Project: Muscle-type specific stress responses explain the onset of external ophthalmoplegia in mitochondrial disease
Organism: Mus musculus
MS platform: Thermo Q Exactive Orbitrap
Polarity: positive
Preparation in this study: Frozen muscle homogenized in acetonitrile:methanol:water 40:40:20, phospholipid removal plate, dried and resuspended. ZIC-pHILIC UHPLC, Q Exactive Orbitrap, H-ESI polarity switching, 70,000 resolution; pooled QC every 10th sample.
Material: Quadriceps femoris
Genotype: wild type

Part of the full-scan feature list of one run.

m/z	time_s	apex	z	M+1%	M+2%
116.011	653	6.0e5	-	-	-
98.984	653	5.8e5	-	-	-
248.053	653	5.8e5	-	-	-
339.070	653	5.7e5	1	13	-
376.145	653	3.9e5	-	-	-
225.131	653	2.7e5	-	-	-
282.118	653	2.2e5	-	-	-
625.115	653	1.9e5	-	-	-
227.066	653	1.8e5	-	-	-
193.134	653	1.5e5	-	-	-
500.139	653	1.2e5	-	-	-
441.100	653	1.2e5	-	-	-
212.082	653	1.1e5	-	-	-
343.124	653	1.0e5	-	-	-
276.119	655	1.2e6	1	11	-
205.082	655	6.7e5	1	10	-
195.006	655	5.3e5	-	-	-
315.059	655	2.6e5	-	-	-
130.061	655	2.1e5	-	-	-
573.143	655	1.2e5	-	-	-
100.112	655	1.2e5	-	-	-
212.212	655	1.2e5	-	-	-
101.060	655	1.0e5	-	-	-
64.016	655	9.4e4	-	-	-
325.113	656	1.8e6	1	17	-
342.070	656	1.1e6	1	9	-
608.089	656	4.0e5	-	-	-
362.999	656	2.7e5	-	-	-
298.097	656	1.9e5	-	-	-
667.159	656	1.6e5	-	-	-
492.192	656	1.6e5	-	-	-
443.134	656	1.5e5	-	-	-
324.129	656	1.4e5	-	-	-
202.108	656	1.1e5	-	-	-
510.159	656	9.8e4	-	-	-
272.097	656	9.7e4	-	-	-
270.101	657	1.8e6	-	-	-
332.157	657	1.4e6	1	16	-
190.108	657	1.0e6	-	-	-
212.043	657	7.9e5	-	-	-
163.060	657	4.3e5	-	-	-
85.028	657	2.4e5	-	-	-
257.153	657	2.0e5	-	-	-
101.035	657	1.1e5	-	-	-
329.149	657	1.0e5	-	-	-
112.087	657	9.6e4	-	-	-
365.105	658	4.4e5	1	18	-
187.071	658	3.3e5	-	-	-
204.087	658	2.5e5	-	-	-
615.154	658	2.2e5	-	-	-
250.093	658	1.9e5	-	-	-
324.059	658	1.5e5	-	-	-
164.074	658	1.3e5	-	-	-
156.070	658	1.3e5	-	-	-
343.143	658	1.1e5	-	-	-
180.087	658	1.1e5	-	-	-
117.102	658	9.7e4	-	-	-
399.145	659	2.6e6	1	15	6
145.050	659	3.0e5	-	-	-
58.065	659	1.7e5	-	-	-
702.265	659	1.5e5	-	-	-
277.139	659	1.2e5	-	-	-
127.039	659	1.2e5	-	-	-
723.195	659	1.0e5	-	-	-
388.181	660	1.1e6	1	19	-
191.066	660	4.0e5	-	-	-
260.053	660	1.3e5	-	-	-
315.158	660	1.1e5	-	-	-
148.097	662	6.9e5	-	-	-
162.076	662	4.7e5	-	-	-
123.040	662	4.5e5	1	14	-
177.087	662	4.2e5	-	-	-
284.197	662	2.0e5	-	-	-
446.187	662	1.9e5	-	-	-
212.105	662	1.7e5	-	-	-
255.065	662	1.3e5	-	-	-
256.166	662	1.3e5	-	-	-
243.109	662	1.3e5	-	-	-
158.081	662	1.3e5	-	-	-
245.077	662	1.1e5	-	-	-
291.130	662	1.1e5	-	-	-
246.080	662	1.1e5	-	-	-
179.049	662	1.1e5	-	-	-
326.254	663	1.1e5	-	-	-
59.061	664	1.7e6	-	-	-
313.151	664	7.4e5	-	-	-
262.103	664	7.1e5	-	-	-
481.097	664	1.7e5	-	-	-
244.093	664	1.1e5	-	-	-
182.058	664	1.0e5	-	-	-
428.037	665	1.7e6	-	-	-
347.229	665	7.4e5	-	-	-
691.170	665	7.3e5	1	25	-
235.093	665	4.8e5	-	-	-
119.035	665	2.6e5	-	-	-
212.032	665	1.2e5	-	-	-
97.991	665	1.2e5	-	-	-
275.172	665	1.1e5	-	-	-
387.010	666	1.5e6	1	15	-
578.090	666	1.9e5	-	-	-
